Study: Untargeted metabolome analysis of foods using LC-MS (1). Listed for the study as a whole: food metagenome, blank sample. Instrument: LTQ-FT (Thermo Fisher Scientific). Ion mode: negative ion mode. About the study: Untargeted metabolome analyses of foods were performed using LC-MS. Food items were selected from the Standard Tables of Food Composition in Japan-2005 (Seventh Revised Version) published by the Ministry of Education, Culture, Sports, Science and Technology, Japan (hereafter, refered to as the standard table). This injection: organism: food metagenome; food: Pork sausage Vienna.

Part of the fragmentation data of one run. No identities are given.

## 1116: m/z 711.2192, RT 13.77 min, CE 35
ProductMz: 369.0491 383.2986 443.0026 454.8486 503.0260 504.2610 519.1052 535.4168 543.9644 558.8555 564.3941 580.3809 582.0766 591.3096 605.2328 626.7884 651.4796 665.1762 667.1286 669.4706 673.0264 674.9133 692.5646 693.2604
Int.: 0.80 0.03 0.05 0.13 0.03 0.04 0.04 0.03 0.13 0.03 0.07 0.06 0.67 0.14 0.05 0.05 0.07 1.00 0.03 0.09 0.05 0.21 0.03 0.08

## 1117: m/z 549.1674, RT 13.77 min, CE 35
ProductMz: 255.0464 323.7271 340.8989 369.1053 420.1639 429.1928 442.9107 491.1102 503.2866 512.6053 530.3780 531.2697
Int.: 0.03 0.04 0.15 0.04 0.04 0.13 0.12 0.04 1.00 0.05 0.03 0.07

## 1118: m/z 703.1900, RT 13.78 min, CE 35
ProductMz: 221.2047 280.9025 340.9862 342.0648 361.2368 383.2137 425.0555 426.1699 442.9149 444.1140 502.9197 504.0419 545.3103 546.3103 547.3206 587.2183 588.2502 589.1707 604.9797 605.9245 606.8813 665.2617 666.2795 667.3167 684.8644
Int.: 0.03 0.04 0.19 0.06 0.05 0.09 0.13 0.09 0.16 0.04 0.20 0.09 0.25 0.20 0.04 0.28 0.12 0.09 0.12 0.20 0.04 1.00 0.76 0.24 0.03

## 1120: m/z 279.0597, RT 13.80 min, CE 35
ProductMz: 127.9555
Int.: 1.00

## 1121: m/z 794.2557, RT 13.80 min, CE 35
ProductMz: 340.9881 383.1916 425.0982 426.1463 442.3912 443.1147 503.0372 504.1637 545.2635 546.3007 587.1841 588.2910 605.0782 606.1559 665.2427 666.2537
Int.: 0.11 0.04 0.12 0.03 0.04 0.11 0.17 0.05 0.13 0.05 0.18 0.06 0.18 0.07 1.00 0.53

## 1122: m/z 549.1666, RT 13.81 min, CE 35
ProductMz: 161.0059 340.9401 369.2852 419.7169 429.1597 442.9026 503.2514 513.0298 530.1746 531.1581
Int.: 0.05 0.14 0.04 0.05 0.07 0.10 1.00 0.04 0.07 0.05

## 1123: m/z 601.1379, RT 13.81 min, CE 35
ProductMz: 179.1183 221.1756 234.0573 258.9097 281.0367 340.9955 376.1254 383.1573 425.1373 434.1548 439.2372 442.4781 449.1405 450.0705 470.0312 471.4338 472.2134 503.2584 515.0307 517.0771 526.9667 532.9219 539.2953 541.1131 563.1359 564.8224 582.1579 583.1987
Int.: 0.10 0.25 0.08 0.18 0.11 0.12 0.08 0.79 0.30 0.15 0.31 0.07 0.08 0.11 0.10 0.19 0.17 1.00 0.13 0.08 0.13 0.11 0.07 0.33 0.15 0.20 0.10 0.44

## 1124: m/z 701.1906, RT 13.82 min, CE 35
ProductMz: 280.9398 340.9251 342.0530 361.1682 383.1764 424.9902 425.9910 443.0095 443.9640 503.0468 504.0118 545.2894 546.2921 587.2379 588.2745 589.1635 605.1737 606.2084 665.2674 666.3212 667.3168
Int.: 0.05 0.13 0.04 0.06 0.08 0.13 0.05 0.16 0.04 0.11 0.10 0.19 0.11 0.25 0.16 0.05 0.13 0.11 1.00 0.61 0.17

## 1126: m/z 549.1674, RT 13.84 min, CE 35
ProductMz: 341.0219 369.1171 429.0695 443.0046 503.0563 513.0352 531.1467
Int.: 0.11 0.05 0.06 0.09 1.00 0.05 0.08

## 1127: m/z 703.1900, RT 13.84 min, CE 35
ProductMz: 220.9743 281.0795 341.0457 342.1004 361.0961 383.1332 384.2300 425.0989 426.2018 442.9309 444.0022 502.9158 504.1077 545.3339 546.2155 547.3046 574.0690 587.1668 588.2036 589.1412 604.9465 605.9792 607.1638 613.1226 656.6238 665.2468 666.2568 667.2004
Int.: 0.03 0.05 0.19 0.09 0.09 0.11 0.03 0.20 0.06 0.20 0.07 0.23 0.09 0.31 0.08 0.07 0.06 0.34 0.21 0.08 0.19 0.12 0.04 0.03 0.07 1.00 0.73 0.24

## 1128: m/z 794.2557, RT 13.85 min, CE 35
ProductMz: 341.1321 383.2894 425.1294 442.9946 443.9290 502.9294 504.1047 545.2913 546.3995 587.2098 588.1822 605.0726 606.1553 665.1945 666.3318
Int.: 0.05 0.03 0.09 0.15 0.03 0.13 0.07 0.10 0.06 0.17 0.07 0.17 0.07 1.00 0.58

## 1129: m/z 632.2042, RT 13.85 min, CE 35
ProductMz: 221.9880 280.9564 290.7456 326.1968 340.9874 341.9885 383.1993 384.1873 425.0035 426.0118 442.9841 443.9518 486.1611 503.1572 504.1915 556.8389 586.8807 597.1428 615.3143
Int.: 0.07 0.09 0.04 0.05 0.11 0.06 0.06 0.07 0.07 0.08 0.04 0.09 0.04 0.28 1.00 0.03 0.08 0.08 0.08

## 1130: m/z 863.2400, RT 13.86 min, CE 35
ProductMz: 340.9752 383.3531 425.0955 442.8419 503.0944 545.3337 587.2756 604.9818 665.1131 696.5202 707.3286 749.3305 816.1199 827.0513
Int.: 0.18 0.05 0.03 0.04 0.16 0.22 0.24 0.11 0.59 0.03 0.19 0.33 0.07 1.00

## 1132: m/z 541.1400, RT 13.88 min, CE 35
ProductMz: 161.0164 178.8723 221.0529 280.9348 340.9854 383.2828 425.0040 426.2246 427.1591 443.2000 451.1333 495.0252 503.2149 504.1781 505.1581 522.9876
Int.: 0.14 0.08 0.03 0.06 0.18 0.09 0.24 0.06 0.04 0.13 0.05 0.04 1.00 0.38 0.25 0.03

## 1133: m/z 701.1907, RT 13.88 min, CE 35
ProductMz: 340.9537 383.2233 425.1091 443.0015 443.9627 503.0383 545.2156 546.3480 587.1031 588.2177 605.0947 665.2556 666.2792
Int.: 0.12 0.08 0.11 0.16 0.03 0.12 0.23 0.04 0.26 0.07 0.15 1.00 0.32

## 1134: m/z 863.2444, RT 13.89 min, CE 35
ProductMz: 341.0220 383.2917 442.7454 502.9692 545.3444 587.1313 605.0541 665.0742 707.1890 733.6612 749.2051 767.3061 809.2163 816.5644 826.6116 827.2160
Int.: 0.15 0.10 0.11 0.16 0.19 0.21 0.16 0.64 0.26 0.05 0.37 0.03 0.05 0.05 0.09 1.00

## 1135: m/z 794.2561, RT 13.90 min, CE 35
ProductMz: 341.0555 383.2423 384.3508 425.0317 443.1692 453.0267 502.7966 504.2318 545.3369 546.3505 587.0024 588.0270 605.0529 606.1832 665.2141 666.2550 759.0870
Int.: 0.08 0.08 0.04 0.08 0.17 0.04 0.06 0.07 0.15 0.10 0.12 0.20 0.06 0.12 0.73 1.00 0.05

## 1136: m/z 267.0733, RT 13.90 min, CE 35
ProductMz: 134.9122
Int.: 1.00

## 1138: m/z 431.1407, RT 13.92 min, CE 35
ProductMz: 160.9817 178.9982 262.7554 279.1036 280.1079 341.0585 412.3997
Int.: 0.13 0.09 0.04 0.11 0.07 1.00 0.05

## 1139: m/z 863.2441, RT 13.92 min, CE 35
ProductMz: 280.8700 340.9724 383.2258 425.0493 442.9448 503.0987 545.1915 587.1358 605.0497 665.1678 673.8976 707.3157 749.2886 767.2316 809.1894 816.3740 827.1278
Int.: 0.04 0.11 0.06 0.06 0.05 0.21 0.22 0.17 0.11 0.62 0.05 0.31 0.24 0.08 0.08 0.03 1.00

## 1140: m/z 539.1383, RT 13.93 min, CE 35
ProductMz: 160.9741 179.0314 221.1505 281.1069 341.0050 341.9615 383.1432 384.3348 412.2228 424.9595 426.0963 429.2468 443.0820 444.9149 495.0546 503.2080 504.2324 505.1673 523.0999
Int.: 0.17 0.09 0.05 0.07 0.12 0.07 0.12 0.04 0.04 0.21 0.09 0.04 0.13 0.03 0.04 1.00 0.52 0.23 0.04

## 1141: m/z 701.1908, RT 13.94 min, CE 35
ProductMz: 340.9615 383.2322 425.0210 443.0369 502.9110 504.1112 545.2076 587.1269 588.1804 605.0147 665.2623 666.2422
Int.: 0.09 0.07 0.08 0.15 0.14 0.03 0.18 0.21 0.07 0.14 1.00 0.29

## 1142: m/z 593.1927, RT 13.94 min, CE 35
ProductMz: 281.1180 340.9816 425.0609 442.8695 464.0120 472.9811 503.2490 557.0660
Int.: 0.05 0.23 0.10 0.15 0.03 0.03 1.00 0.06

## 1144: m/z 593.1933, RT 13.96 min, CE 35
ProductMz: 340.9564 425.1396 443.0419 463.9500 503.1641
Int.: 0.14 0.08 0.09 0.04 1.00

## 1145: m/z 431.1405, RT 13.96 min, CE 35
ProductMz: 161.0130 179.0177 279.3181 341.1243
Int.: 0.13 0.07 0.03 1.00

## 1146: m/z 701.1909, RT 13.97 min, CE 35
ProductMz: 340.9799 383.2190 425.0706 443.0156 502.9590 545.2524 546.3612 587.1633 588.1771 605.0444 606.1346 665.2354 666.3223
Int.: 0.10 0.07 0.08 0.12 0.13 0.21 0.04 0.28 0.06 0.18 0.03 1.00 0.29

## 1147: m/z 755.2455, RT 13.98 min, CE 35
ProductMz: 281.1427 341.0572 357.1686 413.1343 443.1538 449.2633 471.4829 502.5897 529.3920 546.0704 587.5750 603.7053 604.6346 605.2430 625.1581 626.1531 635.0447 659.4210 665.2625 668.3203 671.0363 687.0424 687.7143 688.9001 709.2272 716.8972 719.0623 738.0717
Int.: 0.04 0.07 0.05 0.13 0.06 0.04 0.05 0.06 0.03 0.03 0.03 0.06 0.03 0.09 0.08 0.13 0.04 0.03 1.00 0.04 0.04 0.03 0.03 0.04 0.12 0.04 0.09 0.03

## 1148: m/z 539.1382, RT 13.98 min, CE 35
ProductMz: 160.9657 178.9240 221.1370 280.9968 341.0010 342.1655 383.2887 411.9073 425.0491 426.1184 429.3184 443.0345 443.9894 451.1876 495.1250 503.2029 504.2847 505.2344 522.9545
Int.: 0.21 0.12 0.05 0.05 0.22 0.05 0.12 0.03 0.27 0.07 0.05 0.17 0.06 0.05 0.03 1.00 0.42 0.18 0.03

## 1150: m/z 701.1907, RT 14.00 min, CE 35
ProductMz: 341.0360 383.2528 425.0927 443.0698 503.1537 545.3365 587.2452 605.1191 665.2290
Int.: 0.08 0.06 0.08 0.13 0.09 0.18 0.18 0.11 1.00

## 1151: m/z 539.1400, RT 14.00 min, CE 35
ProductMz: 160.9514 179.0323 262.9796 280.9816 341.1901 383.2267 425.1037 443.0731 503.2067
Int.: 0.13 0.05 0.04 0.06 0.11 0.13 0.27 0.11 1.00

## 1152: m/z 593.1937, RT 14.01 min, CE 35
ProductMz: 341.0303 425.0459 442.8282 503.1435 557.0099
Int.: 0.19 0.11 0.13 1.00 0.03

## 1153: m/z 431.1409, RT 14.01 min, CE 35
ProductMz: 160.9479 179.0732 262.9330 280.9851 341.1861 413.0159
Int.: 0.12 0.04 0.04 0.04 1.00 0.04

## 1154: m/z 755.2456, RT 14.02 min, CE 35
ProductMz: 323.2277 340.7069 443.0526 587.8823 605.0068 607.1879 625.9786 665.3286 717.0546 718.9404
Int.: 0.04 0.06 0.03 0.08 0.07 0.05 0.04 1.00 0.05 0.13

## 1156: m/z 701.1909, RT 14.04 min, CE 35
ProductMz: 341.0109 383.2789 425.0289 443.0438 503.0560 545.3046 587.0992 605.0843 665.2780
Int.: 0.06 0.06 0.07 0.09 0.12 0.14 0.20 0.10 1.00

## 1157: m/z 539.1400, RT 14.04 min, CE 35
ProductMz: 161.0582 179.0279 221.0625 281.0600 341.0273 383.2557 424.4258 425.0526 443.0330 503.3098
Int.: 0.13 0.07 0.05 0.06 0.16 0.10 0.04 0.23 0.11 1.00

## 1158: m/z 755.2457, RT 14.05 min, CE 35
ProductMz: 276.8257 383.1619 443.0040 502.1241 503.0610 504.2325 545.1786 573.1852 587.1149 605.0710 607.0474 665.2425 693.0781 709.2347 719.0694
Int.: 0.03 0.03 0.06 0.03 0.17 0.06 0.07 0.05 0.10 0.10 0.05 1.00 0.04 0.07 0.22

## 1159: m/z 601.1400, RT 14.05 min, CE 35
ProductMz: 179.0808 221.1237 258.9781 280.7160 337.1909 341.0400 379.2451 383.2716 413.0374 421.2590 425.0745 439.1126 449.0655 466.9084 471.0318 472.0960 503.3256 511.0406 528.1418 532.9725 541.1223 543.2284 554.9042 563.0431 564.8768 582.3885 583.1683 591.7718
Int.: 0.08 0.18 0.30 0.14 0.09 0.27 0.06 0.21 0.08 0.07 0.35 0.26 0.07 0.06 0.07 0.25 1.00 0.10 0.04 0.09 0.13 0.06 0.18 0.16 0.25 0.05 0.48 0.05

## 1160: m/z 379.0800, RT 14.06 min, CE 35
ProductMz: 142.9641 160.9538 178.9452 188.0079 217.1155 221.0412 263.0805 267.1719 280.9596 341.1589 342.1516 343.1664
Int.: 0.04 0.30 0.15 0.06 0.09 0.05 0.06 0.27 0.12 1.00 0.24 0.11

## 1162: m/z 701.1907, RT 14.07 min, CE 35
ProductMz: 341.0536 383.1549 425.2262 443.0474 503.0217 545.3188 587.1213 605.0302 665.2332
Int.: 0.08 0.07 0.06 0.09 0.10 0.17 0.19 0.14 1.00

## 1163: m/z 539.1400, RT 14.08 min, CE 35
ProductMz: 161.0469 179.0374 221.0713 281.0469 341.0867 383.2000 425.0706 442.9358 503.2199
Int.: 0.12 0.09 0.05 0.06 0.14 0.17 0.33 0.11 1.00

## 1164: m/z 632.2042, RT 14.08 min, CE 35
ProductMz: 280.8890 341.0147 383.1868 425.1475 442.3845 503.2983 585.8129 595.9141 613.8953
Int.: 0.06 0.16 0.08 0.22 0.04 1.00 0.04 0.08 0.09

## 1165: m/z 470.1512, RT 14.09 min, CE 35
ProductMz: 142.9657 161.0764 179.0438 182.0811 212.9345 221.0034 262.7502 280.8815 290.0862 294.7137 311.2950 312.1616 318.9583 339.1729 341.1122 350.1196 357.9232 369.0049 372.4372 380.1708 386.1631 402.1506 412.1493 426.2607 427.2745 433.9013 452.0601 452.9926
Int.: 0.04 0.58 0.25 0.04 0.03 0.27 0.12 0.14 0.14 0.04 0.05 0.04 0.09 0.11 1.00 0.11 0.14 0.05 0.04 0.05 0.06 0.06 0.10 0.05 0.04 0.22 0.18 0.04

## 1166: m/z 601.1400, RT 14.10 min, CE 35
ProductMz: 178.8910 221.1248 259.0994 262.9199 280.9741 315.1144 341.1380 347.2880 383.2865 424.9916 439.2289 448.9789 455.2614 470.0164 471.0245 472.0936 473.2740 489.4016 503.2867 511.2198 515.0715 533.0241 541.1981 554.6938 564.1351 565.0601 574.2108 583.0796
Int.: 0.11 0.18 0.42 0.10 0.13 0.08 0.17 0.06 0.45 0.35 0.43 0.07 0.15 0.08 0.14 0.10 0.09 0.06 1.00 0.21 0.07 0.05 0.14 0.12 0.09 0.22 0.07 0.77

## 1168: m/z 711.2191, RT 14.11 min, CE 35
ProductMz: 310.8567 332.8649 337.8642 350.1526 367.9769 369.0079 369.6616 442.9916 501.1730 510.9450 521.0481 560.7410 577.1448 579.6473 582.2005 583.2651 596.3795 605.0944 612.9200 615.0164 620.9775 639.1324 653.3358 665.2120 667.1052 673.1482 674.9380 692.9999
Int.: 0.07 0.04 0.04 0.04 0.06 0.74 0.05 0.04 0.12 0.04 0.06 0.05 0.04 0.07 0.08 0.03 0.05 0.08 0.05 0.05 0.12 0.11 0.03 1.00 0.03 0.04 0.30 0.20

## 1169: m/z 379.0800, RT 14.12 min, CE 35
ProductMz: 161.0349 161.9508 179.0188 188.0483 217.0490 262.8976 267.1272 280.9313 289.0126 341.0763 342.1497 343.0985
Int.: 0.40 0.05 0.17 0.03 0.11 0.07 0.31 0.10 0.03 1.00 0.26 0.12

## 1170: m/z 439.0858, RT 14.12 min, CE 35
ProductMz: 142.9306 153.9854 161.0963 179.0047 221.0685 259.1226 263.1370 277.0237 287.3508 292.2198 297.9941 310.1071 312.9556 323.0900 327.1088 337.9966 341.1383 348.8622 367.2390 371.0943 379.1466 381.1059 392.1938 393.2574 401.2079 403.0996 420.8342 421.7419
Int.: 0.17 0.14 0.85 0.64 0.11 0.45 0.15 0.26 0.12 0.12 0.12 0.37 0.21 0.12 0.20 0.18 0.63 0.45 0.11 0.28 0.65 0.27 0.14 0.25 0.19 1.00 0.94 0.17

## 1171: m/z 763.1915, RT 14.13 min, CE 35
ProductMz: 341.0253 383.1744 425.0800 443.1106 485.0634 545.2374 587.2352 601.2766 605.1392 665.2324 703.2126 724.9730 726.9519 745.2399
Int.: 0.03 0.06 0.08 0.08 0.04 0.30 0.15 0.04 0.04 1.00 0.04 0.03 0.04 0.37

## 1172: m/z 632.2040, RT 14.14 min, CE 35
ProductMz: 221.1094 263.2485 340.9369 341.8406 383.2409 424.9959 442.9467 503.2769 503.9589 534.1053 541.8212 557.9230 585.9240 596.0515 613.6937 614.3940
Int.: 0.05 0.05 0.12 0.05 0.13 0.21 0.05 1.00 0.04 0.05 0.11 0.04 0.04 0.17 0.09 0.07

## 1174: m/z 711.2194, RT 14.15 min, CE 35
ProductMz: 367.1403 368.1674 369.1754 418.2003 445.1130 454.9109 458.8582 485.0408 501.0054 503.0692 511.0751 530.3377 555.4185 560.9258 577.0034 579.3116 580.0414 581.5187 582.2556 612.1368 613.1138 620.8237 636.8942 665.1461 672.9848 674.9879 691.1570 692.8933
Int.: 0.05 0.05 0.65 0.05 0.05 0.04 0.04 0.07 0.14 0.15 0.06 0.03 0.06 0.03 0.06 0.06 0.18 0.07 0.05 0.04 0.08 0.24 0.06 1.00 0.06 0.21 0.04 0.08

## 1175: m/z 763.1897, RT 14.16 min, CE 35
ProductMz: 383.1558 425.1636 442.9486 545.2074 587.1879 601.1417 605.1627 665.2527 703.1862 724.9842 727.0038 745.1964
Int.: 0.06 0.09 0.07 0.23 0.12 0.04 0.06 1.00 0.04 0.03 0.05 0.23

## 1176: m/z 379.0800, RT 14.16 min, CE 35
ProductMz: 161.0113 178.9858 188.1280 217.0372 221.1794 259.1154 262.9648 267.1138 280.8187 341.1207 342.1073 343.2842
Int.: 0.37 0.21 0.03 0.08 0.05 0.04 0.06 0.23 0.13 1.00 0.17 0.16
